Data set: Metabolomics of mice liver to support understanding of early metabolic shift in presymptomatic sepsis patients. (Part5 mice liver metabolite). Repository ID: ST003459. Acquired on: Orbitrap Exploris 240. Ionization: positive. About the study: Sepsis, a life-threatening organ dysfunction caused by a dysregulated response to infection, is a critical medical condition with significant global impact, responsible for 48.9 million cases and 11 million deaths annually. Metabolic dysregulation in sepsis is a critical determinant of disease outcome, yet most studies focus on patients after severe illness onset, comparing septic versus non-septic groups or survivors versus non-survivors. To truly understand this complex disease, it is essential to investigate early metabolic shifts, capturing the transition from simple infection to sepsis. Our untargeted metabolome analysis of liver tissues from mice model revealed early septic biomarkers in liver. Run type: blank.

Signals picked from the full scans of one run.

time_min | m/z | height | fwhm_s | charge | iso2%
6.58 | 94.065 | 2.2e4 | 9 | - | -
6.59 | 365.105 | 3.2e4 | 60 | - | -
6.59 | 271.115 | 2.5e4 | 4 | - | -
6.59 | 305.179 | 2.3e4 | 7 | - | -
6.60 | 372.223 | 2.1e5 | 3 | - | -
6.60 | 177.091 | 8.7e4 | 3 | - | -
6.60 | 155.118 | 4.6e4 | 7 | - | -
6.62 | 490.286 | 3.4e5 | 3 | - | -
6.62 | 225.160 | 2.5e5 | 3 | - | -
6.62 | 312.165 | 8.7e4 | 3 | - | -
6.62 | 267.120 | 3.6e4 | 28 | - | -
6.63 | 187.096 | 2.2e5 | 5 | - | -
6.63 | 183.101 | 1.3e5 | 3 | - | -
6.63 | 111.080 | 1.1e5 | 24 | - | -
6.63 | 363.249 | 9.0e4 | 3 | - | -
6.63 | 204.123 | 7.3e4 | 9 | - | -
6.63 | 209.078 | 5.9e4 | 20 | - | -
6.63 | 245.137 | 3.7e4 | 8 | - | -
6.63 | 522.753 | 2.5e4 | 15 | - | -
6.64 | 358.244 | 1.4e5 | 3 | - | -
6.64 | 462.291 | 1.3e5 | 3 | - | -
6.64 | 314.175 | 1.1e5 | 3 | - | -
6.64 | 548.291 | 9.5e4 | 3 | - | -
6.64 | 168.066 | 5.6e4 | 6 | - | -
6.64 | 241.216 | 3.5e4 | 325 | - | -
6.64 | 260.149 | 3.0e4 | 10 | - | -
6.64 | 230.139 | 2.9e4 | 13 | - | -
6.64 | 532.710 | 2.8e4 | 38 | - | -
6.64 | 121.065 | 1.9e4 | 6 | - | -
6.65 | 334.222 | 3.7e5 | 3 | 1 | -
6.65 | 262.165 | 3.0e5 | 3 | - | -
6.65 | 886.147 | 1.1e5 | 2 | - | -
6.65 | 284.147 | 6.5e4 | 3 | - | -
6.65 | 70.065 | 4.9e4 | 78 | - | -
6.65 | 162.055 | 3.3e4 | 5 | - | -
6.65 | 181.116 | 2.9e4 | 12 | - | -
6.65 | 331.889 | 2.6e4 | 12 | - | -
6.65 | 163.039 | 2.4e4 | 10 | - | -
6.65 | 177.993 | 2.4e4 | 5 | - | -
6.65 | 103.039 | 2.0e4 | 7 | - | -
6.66 | 199.126 | 1.8e5 | 24 | - | -
6.66 | 212.118 | 1.7e5 | 3 | - | -
6.66 | 350.254 | 1.2e5 | 4 | - | -
6.66 | 97.101 | 8.0e4 | 6 | - | -
6.66 | 244.154 | 6.7e4 | 6 | - | -
6.66 | 136.076 | 6.5e4 | 8 | - | -
6.66 | 152.071 | 4.9e4 | 63 | - | -
6.66 | 145.967 | 2.4e4 | 11 | - | -
6.66 | 228.159 | 2.4e4 | 4 | - | -
6.66 | 239.089 | 2.1e4 | 10 | - | -
6.67 | 534.312 | 2.6e5 | 4 | 1 | -
6.67 | 160.133 | 1.6e5 | 4 | - | -
6.67 | 142.123 | 1.0e5 | 4 | - | -
6.67 | 182.115 | 6.0e4 | 4 | - | -
6.67 | 326.269 | 2.4e4 | 12 | - | -
6.67 | 279.159 | 2.2e4 | 13 | - | -
6.69 | 198.160 | 2.6e5 | 4 | - | -
6.69 | 253.116 | 2.0e5 | 3 | - | -
6.69 | 186.112 | 1.3e5 | 4 | - | -
6.69 | 213.160 | 8.9e4 | 122 | - | -
6.69 | 231.134 | 5.6e4 | 5 | - | -
6.69 | 386.239 | 3.5e4 | 4 | - | -
6.69 | 85.101 | 2.9e4 | 8 | - | -
6.69 | 255.157 | 2.6e4 | 17 | - | -
6.70 | 416.249 | 2.2e5 | 4 | - | -
6.70 | 253.068 | 5.8e4 | 24 | - | -
6.71 | 267.180 | 3.3e5 | 5 | - | -
6.71 | 165.091 | 1.9e5 | 6 | - | -
6.71 | 506.317 | 1.3e5 | 3 | - | -
6.71 | 144.102 | 6.0e4 | 77 | - | -
6.71 | 170.021 | 5.7e4 | 4 | - | -
6.71 | 284.207 | 4.1e4 | 8 | - | -
6.71 | 280.139 | 4.0e4 | 15 | - | -
6.71 | 355.288 | 2.7e4 | 71 | - | -
6.71 | 137.060 | 2.3e4 | 6 | - | -
6.72 | 73.065 | 1.8e5 | 8 | - | -
6.72 | 148.039 | 1.1e5 | 5 | - | -
6.72 | 356.192 | 9.4e4 | 3 | - | -
6.72 | 736.911 | 8.2e4 | 3 | 2 | -
6.72 | 149.117 | 6.4e4 | 4 | - | -
6.72 | 248.113 | 6.2e4 | 20 | - | -
6.72 | 229.106 | 4.8e4 | 16 | - | -
6.72 | 168.110 | 3.8e4 | 6 | - | -
6.72 | 85.028 | 3.7e4 | 52 | - | -
6.72 | 119.019 | 3.7e4 | 64 | - | -
6.72 | 317.121 | 3.5e4 | 10 | - | -
6.72 | 94.065 | 3.1e4 | 8 | - | -
6.72 | 184.105 | 3.0e4 | 6 | - | -
6.72 | 195.138 | 2.8e4 | 8 | - | -
6.72 | 163.075 | 2.8e4 | 26 | - | -
6.72 | 192.123 | 2.7e4 | 7 | - | -
6.72 | 195.149 | 2.7e4 | 6 | - | -
6.72 | 141.031 | 2.7e4 | 20 | - | -
6.73 | 679.397 | 2.1e5 | 3 | 2 | -
6.73 | 578.340 | 1.6e5 | 3 | - | -
6.73 | 696.873 | 1.6e5 | 3 | - | -
6.73 | 129.091 | 1.2e5 | 4 | - | -
6.73 | 99.080 | 6.6e4 | 41 | - | -
6.73 | 177.091 | 3.3e4 | 3 | - | -
6.74 | 143.107 | 1.9e5 | 24 | - | -
6.74 | 696.623 | 1.3e5 | 3 | 2 | -
6.74 | 194.025 | 1.2e5 | 3 | - | -
6.74 | 928.829 | 1.2e5 | 3 | 3 | -
6.74 | 227.022 | 8.3e4 | 4 | - | -
6.74 | 331.079 | 7.9e4 | 6 | - | -
6.74 | 75.100 | 3.6e4 | 55 | - | -
6.74 | 285.095 | 3.5e4 | 12 | - | -
6.74 | 231.086 | 3.5e4 | 4 | - | -
6.74 | 156.138 | 3.3e4 | 8 | - | -
6.76 | 123.117 | 3.3e5 | 3 | - | -
6.76 | 310.150 | 3.3e5 | 5 | - | -
6.76 | 209.115 | 3.1e5 | 3 | - | -
6.76 | 107.085 | 2.5e5 | 6 | - | -
6.76 | 106.086 | 3.6e4 | 78 | - | -
6.76 | 215.070 | 3.0e4 | 17 | - | -
6.76 | 122.096 | 2.8e4 | 4 | - | -
6.76 | 216.123 | 2.6e4 | 4 | - | -
6.77 | 460.275 | 2.3e5 | 3 | - | -
6.77 | 550.344 | 8.8e4 | 3 | - | -
6.77 | 253.141 | 5.5e4 | 11 | - | -
6.77 | 175.133 | 4.5e4 | 7 | - | -
6.77 | 80.948 | 3.9e4 | 20 | - | -
6.77 | 98.079 | 3.7e4 | 57 | - | -
6.78 | 233.102 | 3.9e5 | 6 | 1 | -
6.78 | 293.123 | 2.3e5 | 4 | - | -
6.78 | 117.091 | 2.0e5 | 12 | - | -
6.78 | 130.123 | 3.7e4 | 29 | - | -
6.78 | 221.115 | 3.5e4 | 3 | - | -
6.78 | 332.860 | 3.3e4 | 54 | - | -
6.78 | 198.112 | 2.8e4 | 13 | - | -
6.78 | 199.133 | 2.3e4 | 9 | - | -
6.79 | 652.016 | 1.5e5 | 3 | 3 | -
6.79 | 622.365 | 1.0e5 | 3 | - | -
6.79 | 402.270 | 9.7e4 | 3 | - | -
6.79 | 267.084 | 9.1e4 | 3 | - | -
6.79 | 227.091 | 7.3e4 | 3 | - | -
6.79 | 105.070 | 6.1e4 | 3 | - | -
6.79 | 91.054 | 5.7e4 | 7 | - | -
6.79 | 163.112 | 4.3e4 | 12 | - | -
6.79 | 161.096 | 3.9e4 | 36 | - | -
6.79 | 152.969 | 3.8e4 | 68 | - | -
6.79 | 133.961 | 3.4e4 | 73 | - | -
6.79 | 187.144 | 2.5e4 | 14 | - | -
6.80 | 215.125 | 2.6e5 | 6 | - | -
6.80 | 400.218 | 1.1e5 | 2 | - | -
6.80 | 651.363 | 1.1e5 | 3 | - | -
6.80 | 139.123 | 6.7e4 | 5 | - | -
6.80 | 184.144 | 2.7e4 | 11 | - | -
6.81 | 188.093 | 2.2e5 | 3 | - | -
6.81 | 88.022 | 2.0e5 | 4 | - | -
6.81 | 328.233 | 1.6e5 | 4 | - | -
6.81 | 311.207 | 1.5e5 | 4 | - | -
6.81 | 297.217 | 1.1e5 | 3 | - | -
6.81 | 166.086 | 3.5e4 | 84 | - | -
6.81 | 294.865 | 2.8e4 | 27 | - | -
6.82 | 504.302 | 2.2e5 | 3 | 1 | -
6.82 | 127.075 | 1.2e5 | 33 | - | -
6.82 | 143.070 | 1.0e5 | 4 | - | -
6.82 | 131.052 | 9.7e4 | 3 | - | -
6.82 | 283.152 | 7.5e4 | 11 | - | -
6.82 | 192.102 | 5.5e4 | 4 | - | -
6.82 | 153.127 | 4.0e4 | 5 | - | -
6.82 | 267.925 | 4.0e4 | 36 | - | -
6.82 | 157.083 | 3.0e4 | 17 | - | -
6.84 | 304.696 | 2.2e5 | 3 | - | -
6.84 | 296.183 | 1.8e5 | 3 | - | -
6.84 | 350.217 | 1.5e5 | 3 | - | -
6.84 | 342.212 | 7.9e4 | 3 | - | -
6.85 | 153.091 | 2.7e5 | 7 | - | -
6.85 | 125.096 | 2.5e5 | 16 | - | -
6.85 | 152.107 | 2.3e5 | 4 | - | -
6.85 | 202.144 | 2.2e5 | 4 | - | -
6.85 | 211.133 | 2.0e5 | 9 | - | -
6.85 | 142.123 | 1.6e5 | 4 | - | -
6.85 | 135.080 | 1.4e5 | 4 | - | -
6.85 | 203.128 | 1.2e5 | 4 | - | -
6.85 | 182.118 | 7.7e4 | 5 | - | -
6.85 | 231.123 | 7.2e4 | 3 | - | -
6.85 | 241.143 | 3.7e4 | 3 | - | -
6.86 | 232.154 | 2.7e5 | 3 | - | -
6.86 | 214.144 | 1.8e5 | 3 | - | -
6.86 | 793.708 | 1.3e5 | 4 | - | -
6.86 | 757.448 | 1.3e5 | 3 | 2 | -
6.86 | 154.123 | 1.3e5 | 5 | - | -
6.86 | 446.296 | 7.0e4 | 3 | - | -
6.86 | 254.137 | 6.6e4 | 3 | - | -
6.86 | 251.126 | 3.8e4 | 7 | - | -
6.86 | 98.096 | 3.5e4 | 38 | - | -
6.86 | 185.081 | 3.3e4 | 21 | - | -
6.87 | 757.656 | 1.5e5 | 3 | - | -
6.87 | 187.133 | 1.4e5 | 5 | - | -
6.87 | 635.168 | 1.3e5 | 3 | - | -
6.87 | 794.941 | 9.7e4 | 3 | - | -
6.87 | 706.838 | 5.9e4 | 4 | - | -
6.87 | 209.154 | 3.5e4 | 3 | - | -
6.88 | 109.101 | 3.9e5 | 6 | - | -
6.88 | 326.709 | 3.8e5 | 3 | - | -
6.88 | 335.223 | 1.9e5 | 3 | - | -
6.88 | 364.225 | 1.2e5 | 3 | - | -
6.88 | 210.089 | 1.0e5 | 4 | - | -
6.88 | 255.121 | 9.5e4 | 14 | - | -
6.88 | 287.148 | 9.4e4 | 35 | - | -
6.88 | 242.115 | 8.2e4 | 3 | - | -
6.88 | 67.054 | 5.2e4 | 4 | - | -
6.88 | 198.149 | 4.6e4 | 12 | - | -
6.89 | 781.323 | 2.8e5 | 3 | - | -
6.89 | 781.211 | 2.5e5 | 3 | - | -
6.89 | 878.737 | 2.4e5 | 2 | - | -
6.89 | 582.659 | 2.3e5 | 3 | - | -
6.89 | 781.100 | 2.1e5 | 3 | 3 | -
6.89 | 372.259 | 1.8e5 | 5 | - | -
6.89 | 781.547 | 1.6e5 | 3 | - | -
6.89 | 878.861 | 1.6e5 | 3 | - | -
6.89 | 258.133 | 1.5e5 | 3 | - | -
6.89 | 703.291 | 1.1e5 | 3 | - | -
6.89 | 703.091 | 1.0e5 | 3 | - | -
6.89 | 113.071 | 4.9e4 | 92 | - | -
6.89 | 203.053 | 4.1e4 | 46 | - | -
6.90 | 95.085 | 4.0e5 | 5 | - | -
6.90 | 140.107 | 4.0e5 | 3 | - | -
6.90 | 283.105 | 2.5e5 | 3 | - | -
6.90 | 112.112 | 1.5e5 | 3 | - | -
6.90 | 113.096 | 1.1e5 | 4 | - | -
6.90 | 127.112 | 8.0e4 | 9 | - | -
6.90 | 460.780 | 7.7e4 | 55 | - | -
6.90 | 132.102 | 5.3e4 | 181 | - | -
6.90 | 125.060 | 4.3e4 | 34 | - | -
6.91 | 348.722 | 4.1e5 | 3 | - | -
6.91 | 357.236 | 3.9e5 | 3 | 2 | -
6.91 | 386.239 | 1.4e5 | 3 | - | -
6.91 | 237.170 | 1.3e5 | 9 | - | -
6.91 | 255.232 | 7.9e4 | 342 | - | -
6.91 | 159.982 | 7.4e4 | 21 | - | -
6.91 | 129.052 | 6.9e4 | 40 | - | -
6.91 | 228.232 | 5.4e4 | 180 | - | -
6.91 | 163.039 | 4.8e4 | 12 | - | -
6.93 | 785.086 | 4.0e5 | 2 | - | -
6.93 | 785.421 | 2.3e5 | 3 | - | -
6.93 | 173.081 | 1.7e5 | 3 | - | -
6.93 | 914.500 | 1.3e5 | 3 | - | -
6.93 | 234.134 | 1.1e5 | 3 | - | -
6.93 | 914.245 | 9.3e4 | 3 | - | -
6.93 | 239.089 | 8.1e4 | 6 | - | -
6.93 | 111.044 | 5.6e4 | 15 | - | -
6.94 | 882.609 | 8.1e4 | 5 | - | -
6.94 | 299.149 | 6.9e4 | 3 | - | -
6.94 | 168.919 | 5.9e4 | 40 | - | -
6.95 | 298.163 | 2.5e5 | 2 | - | -
6.95 | 408.252 | 1.7e5 | 3 | - | -
6.95 | 416.285 | 1.4e5 | 4 | - | -
6.95 | 258.170 | 1.4e5 | 3 | - | -
6.95 | 102.055 | 4.8e4 | 84 | - | -
6.95 | 150.112 | 4.0e4 | 63 | - | -
6.95 | 366.865 | 4.0e4 | 36 | - | -
6.96 | 370.736 | 3.3e5 | 3 | - | -
6.96 | 740.464 | 3.0e5 | 3 | - | -
6.96 | 272.197 | 2.8e5 | 3 | - | -
6.96 | 201.112 | 1.3e5 | 5 | - | -
6.96 | 860.863 | 9.7e4 | 3 | - | -
6.96 | 223.094 | 8.0e4 | 26 | - | -
6.97 | 453.344 | 3.7e5 | 3 | - | -
6.97 | 182.190 | 3.2e5 | 3 | - | -
6.97 | 115.075 | 3.2e5 | 4 | - | -
6.97 | 933.761 | 1.2e5 | 3 | - | -
6.97 | 199.095 | 1.2e5 | 5 | - | -
6.97 | 177.112 | 9.6e4 | 4 | - | -
6.97 | 243.122 | 6.6e4 | 31 | - | -
6.97 | 148.977 | 6.1e4 | 5 | - | -
6.97 | 198.149 | 5.7e4 | 7 | - | -
6.98 | 933.465 | 4.0e5 | 4 | 1 | -
6.98 | 933.584 | 4.0e5 | 3 | 1 | -
6.98 | 933.524 | 3.9e5 | 3 | 1 | -
6.98 | 933.289 | 3.8e5 | 3 | - | -
6.98 | 933.230 | 3.5e5 | 3 | - | -
6.98 | 933.643 | 2.7e5 | 4 | 1 | -
6.98 | 933.701 | 2.0e5 | 3 | 1 | -
6.98 | 933.171 | 1.8e5 | 4 | - | -
6.98 | 933.112 | 1.5e5 | 3 | - | -
6.98 | 934.818 | 1.4e5 | 3 | - | -
6.98 | 281.196 | 1.4e5 | 7 | - | -
6.98 | 936.755 | 1.2e5 | 4 | - | -
6.98 | 933.821 | 1.2e5 | 3 | - | -
6.98 | 158.096 | 1.0e5 | 189 | - | -
6.98 | 936.461 | 9.6e4 | 5 | - | -
6.98 | 937.808 | 8.9e4 | 4 | - | -
6.98 | 213.146 | 8.7e4 | 5 | - | -
6.98 | 151.075 | 7.7e4 | 11 | - | -
6.98 | 780.429 | 7.4e4 | 4 | - | -
6.98 | 103.075 | 6.3e4 | 44 | - | -
6.98 | 246.862 | 5.9e4 | 23 | - | -
6.98 | 281.912 | 5.2e4 | 18 | - | -
6.98 | 180.102 | 5.1e4 | 10 | - | -
6.99 | 933.406 | 3.7e5 | 5 | - | -
6.99 | 392.749 | 2.1e5 | 3 | - | -
6.99 | 116.986 | 1.3e5 | 75 | - | -
6.99 | 784.492 | 1.3e5 | 3 | - | -
6.99 | 843.116 | 1.1e5 | 3 | - | -
6.99 | 248.900 | 6.2e4 | 93 | - | -
7.00 | 826.850 | 2.6e5 | 3 | - | -
7.00 | 342.189 | 2.2e5 | 3 | - | -
7.00 | 242.223 | 2.0e5 | 3 | - | -
7.00 | 763.325 | 1.7e5 | 2 | - | -
7.00 | 460.312 | 1.1e5 | 3 | - | -
7.00 | 886.465 | 9.0e4 | 4 | - | -
7.00 | 378.813 | 5.9e4 | 43 | - | -
7.00 | 159.113 | 4.6e4 | 3 | - | -
7.02 | 195.099 | 3.2e5 | 3 | - | -
7.02 | 277.128 | 3.1e5 | 3 | - | -
7.02 | 252.207 | 2.9e5 | 3 | - | -
7.02 | 299.110 | 2.3e5 | 3 | - | -
7.02 | 426.213 | 2.1e5 | 3 | - | -
7.02 | 240.121 | 1.9e5 | 3 | - | -
7.02 | 294.155 | 1.9e5 | 3 | - | -
7.02 | 175.096 | 1.2e5 | 3 | - | -
7.02 | 157.086 | 1.1e5 | 13 | - | -
7.02 | 155.070 | 7.5e4 | 12 | - | -
7.02 | 450.825 | 6.2e4 | 12 | - | -
7.03 | 227.212 | 3.4e5 | 3 | - | -
7.03 | 294.215 | 2.7e5 | 3 | - | -
7.03 | 117.070 | 1.0e5 | 3 | - | -
7.03 | 72.044 | 7.0e4 | 174 | - | -
7.04 | 212.176 | 3.5e5 | 3 | - | -
7.04 | 756.450 | 2.4e5 | 3 | 2 | -
7.04 | 116.107 | 1.9e5 | 6 | - | -
7.04 | 143.118 | 1.1e5 | 3 | - | -
7.04 | 246.170 | 8.0e4 | 5 | - | -
7.04 | 231.159 | 7.2e4 | 5 | - | -
7.04 | 251.126 | 5.9e4 | 11 | - | -
7.04 | 285.131 | 5.7e4 | 4 | - | -
7.04 | 271.152 | 4.6e4 | 3 | - | -
7.04 | 192.972 | 3.8e4 | 7 | - | -
7.05 | 266.223 | 2.4e5 | 3 | - | -
7.05 | 253.142 | 7.4e4 | 10 | - | -
7.05 | 249.170 | 7.3e4 | 4 | - | -
7.06 | 141.091 | 2.1e5 | 29 | - | -
7.06 | 158.118 | 2.0e5 | 4 | - | -
7.06 | 213.110 | 1.8e5 | 4 | - | -
7.06 | 271.115 | 8.7e4 | 17 | - | -
7.06 | 228.159 | 8.4e4 | 3 | - | -
7.06 | 342.249 | 7.4e4 | 5 | - | -
7.06 | 294.118 | 7.2e4 | 3 | - | -
7.06 | 181.084 | 7.1e4 | 3 | - | -
7.06 | 135.080 | 4.3e4 | 3 | - | -
7.07 | 453.344 | 3.9e5 | 3 | - | -
7.07 | 325.222 | 8.2e4 | 5 | - | -
7.07 | 221.138 | 7.7e4 | 5 | - | -
7.07 | 198.185 | 6.9e4 | 92 | - | -
7.07 | 106.086 | 4.7e4 | 3 | - | -
7.07 | 135.102 | 4.3e4 | 5 | - | -
7.08 | 123.080 | 1.7e5 | 20 | - | -
7.08 | 339.228 | 1.7e5 | 3 | - | -
7.08 | 134.959 | 4.8e4 | 24 | - | -
7.08 | 163.112 | 4.4e4 | 5 | - | -
7.09 | 769.153 | 1.8e5 | 7 | - | -
7.09 | 769.426 | 1.8e5 | 3 | - | -
7.09 | 845.763 | 1.7e5 | 5 | - | -
7.09 | 768.969 | 1.6e5 | 3 | - | -
7.09 | 87.044 | 1.1e5 | 23 | - | -
7.09 | 69.070 | 8.7e4 | 12 | - | -
7.10 | 846.067 | 3.0e5 | 4 | - | -
7.10 | 846.168 | 2.6e5 | 3 | - | -
7.10 | 845.964 | 2.3e5 | 3 | - | -
7.10 | 769.335 | 2.3e5 | 4 | - | -
7.10 | 845.865 | 2.3e5 | 3 | - | -
7.10 | 770.609 | 2.2e5 | 3 | - | -
7.10 | 769.061 | 1.6e5 | 3 | - | -
7.10 | 770.702 | 1.5e5 | 3 | - | -
7.10 | 770.427 | 1.5e5 | 5 | - | -
7.10 | 770.518 | 1.5e5 | 5 | - | -
7.10 | 771.151 | 1.2e5 | 3 | - | -
7.10 | 706.308 | 1.2e5 | 4 | - | -
7.10 | 846.367 | 1.1e5 | 4 | - | -
7.10 | 298.877 | 7.2e4 | 37 | - | -
7.10 | 71.049 | 7.0e4 | 10 | - | -
7.10 | 225.148 | 5.5e4 | 7 | - | -
7.10 | 161.096 | 5.4e4 | 11 | - | -
7.10 | 142.123 | 5.4e4 | 3 | - | -
7.10 | 136.990 | 4.8e4 | 93 | - | -
7.12 | 167.107 | 3.3e5 | 41 | - | -
7.12 | 245.138 | 2.6e5 | 3 | - | -
7.12 | 769.243 | 1.8e5 | 3 | - | -
7.12 | 88.968 | 1.5e5 | 41 | - | -
7.12 | 769.516 | 1.5e5 | 3 | - | -
7.12 | 847.370 | 1.4e5 | 5 | - | -
7.13 | 306.155 | 2.8e5 | 3 | - | -
7.13 | 184.133 | 2.2e5 | 3 | - | -
7.13 | 343.136 | 1.7e5 | 3 | - | -
7.13 | 386.275 | 1.2e5 | 4 | - | -
7.13 | 311.110 | 1.1e5 | 3 | - | -
7.13 | 229.107 | 1.1e5 | 3 | - | -
7.14 | 846.629 | 2.3e5 | 4 | - | -
7.15 | 301.162 | 3.0e5 | 3 | - | -
7.15 | 277.141 | 2.9e5 | 3 | - | -
7.15 | 269.136 | 2.8e5 | 4 | - | -
7.15 | 128.107 | 2.4e5 | 4 | - | -
7.15 | 380.192 | 1.4e5 | 3 | - | -
7.15 | 102.128 | 1.2e5 | 79 | - | -
7.15 | 119.086 | 8.9e4 | 8 | - | -
7.16 | 241.141 | 3.7e5 | 4 | - | -
7.16 | 169.122 | 3.3e5 | 6 | - | -
